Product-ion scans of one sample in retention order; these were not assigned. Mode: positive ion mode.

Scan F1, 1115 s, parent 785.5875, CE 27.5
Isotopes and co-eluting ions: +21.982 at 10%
| m/z | rel. int. |
|---|---|
| 91.9504 | 44 |
| 109.0673 | 11 |
| 184.0735 | 100 |
| 185.0768 | 16 |
| 293.2665 | 14 |
| 467.4097 | 30 |
| 489.3960 | 17 |
| 517.4203 | 15 |
| 717.6040 | 82 |

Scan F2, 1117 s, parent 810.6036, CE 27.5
| m/z | rel. int. |
|---|---|
| 56.9977 | 4 |
| 66.0151 | 4 |
| 91.9529 | 9 |
| 110.0980 | 4 |
| 158.1768 | 5 |
| 184.0741 | 100 |
| 194.1556 | 6 |
| 403.7187 | 5 |
| 406.1805 | 5 |
| 410.2677 | 5 |
| 523.4721 | 10 |
| 741.4868 | 7 |

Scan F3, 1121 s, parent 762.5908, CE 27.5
| m/z | rel. int. |
|---|---|
| 91.9486 | 50 |
| 91.9545 | 37 |
| 184.0739 | 100 |
| 217.8080 | 26 |
| 247.8783 | 24 |
| 248.7593 | 26 |
| 302.8910 | 29 |
| 324.1586 | 26 |
| 536.9915 | 30 |

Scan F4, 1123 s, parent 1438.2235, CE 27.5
| m/z | rel. int. |
|---|---|
| 109.1020 | 2 |
| 123.1178 | 1 |
| 183.1743 | 4 |
| 439.3792 | 10 |
| 461.3611 | 11 |
| 467.4088 | 3 |
| 489.3940 | 4 |
| 493.4297 | 1 |
| 495.4424 | 7 |
| 517.4232 | 7 |
| 521.4583 | 11 |
| 543.4407 | 14 |
| 717.6025 | 48 |
| 743.6185 | 100 |

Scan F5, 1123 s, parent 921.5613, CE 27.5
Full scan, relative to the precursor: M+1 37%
| m/z | rel. int. |
|---|---|
| 90.9768 | 100 |
| 91.9474 | 24 |
| 91.9536 | 93 |
| 99.9871 | 13 |
| 158.9653 | 96 |
| 206.9437 | 15 |
| 226.9519 | 28 |
| 318.3605 | 15 |
| 328.2148 | 16 |
| 334.1870 | 15 |
| 454.4610 | 18 |
| 515.2949 | 15 |
| 736.5421 | 16 |
| 777.8304 | 17 |

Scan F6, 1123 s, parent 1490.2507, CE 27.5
| m/z | rel. int. |
|---|---|
| 521.4550 | 9 |
| 587.3945 | 7 |
| 596.5009 | 7 |
| 743.6170 | 60 |
| 769.6344 | 100 |
| 1020.6229 | 9 |

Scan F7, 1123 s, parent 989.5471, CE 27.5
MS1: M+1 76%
| m/z | rel. int. |
|---|---|
| 79.8919 | 8 |
| 81.1128 | 8 |
| 90.9771 | 75 |
| 91.9481 | 14 |
| 91.9541 | 27 |
| 133.8772 | 12 |
| 158.9647 | 83 |
| 226.9519 | 100 |
| 401.3796 | 11 |
| 857.6107 | 12 |

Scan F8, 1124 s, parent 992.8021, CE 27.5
| m/z | rel. int. |
|---|---|
| 91.9520 | 48 |
| 264.2701 | 22 |
| 282.2789 | 100 |
| 300.8066 | 13 |
| 346.6833 | 13 |
| 367.7540 | 14 |
| 418.2431 | 14 |
| 495.1922 | 16 |

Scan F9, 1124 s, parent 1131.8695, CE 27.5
| m/z | rel. int. |
|---|---|
| 91.9537 | 25 |
| 125.0003 | 6 |
| 184.0737 | 100 |
| 185.0774 | 7 |
| 258.0447 | 6 |
| 328.0024 | 5 |
| 392.2388 | 6 |
| 640.9556 | 6 |
| 737.1651 | 6 |

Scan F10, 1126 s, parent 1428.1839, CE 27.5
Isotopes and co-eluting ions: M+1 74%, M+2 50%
| m/z | rel. int. |
|---|---|
| 451.8371 | 88 |
| 457.1682 | 96 |
| 674.8565 | 97 |
| 1256.9075 | 100 |

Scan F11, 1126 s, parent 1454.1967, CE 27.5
| m/z | rel. int. |
|---|---|
| 354.1557 | 66 |
| 476.0556 | 72 |
| 1036.8074 | 83 |
| 1261.2963 | 100 |

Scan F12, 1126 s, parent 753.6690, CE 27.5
| m/z | rel. int. |
|---|---|
| 71.1021 | 24 |
| 91.9502 | 100 |
| 151.8105 | 25 |
| 184.0741 | 61 |
| 220.0816 | 25 |
| 257.2855 | 27 |
| 413.1604 | 31 |
| 723.8592 | 35 |

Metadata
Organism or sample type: Mus musculus
Instrument: Thermo Q Exactive Orbitrap
Run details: material: blood plasma; medium: linoleic acid-enriched diet; treatment: dimethyl fumarate; sample source: Plasma; diet: LA; chromatography: Reversed phase; Thermo Acclaim C30 (150 x 2.1mm,3um)
Study: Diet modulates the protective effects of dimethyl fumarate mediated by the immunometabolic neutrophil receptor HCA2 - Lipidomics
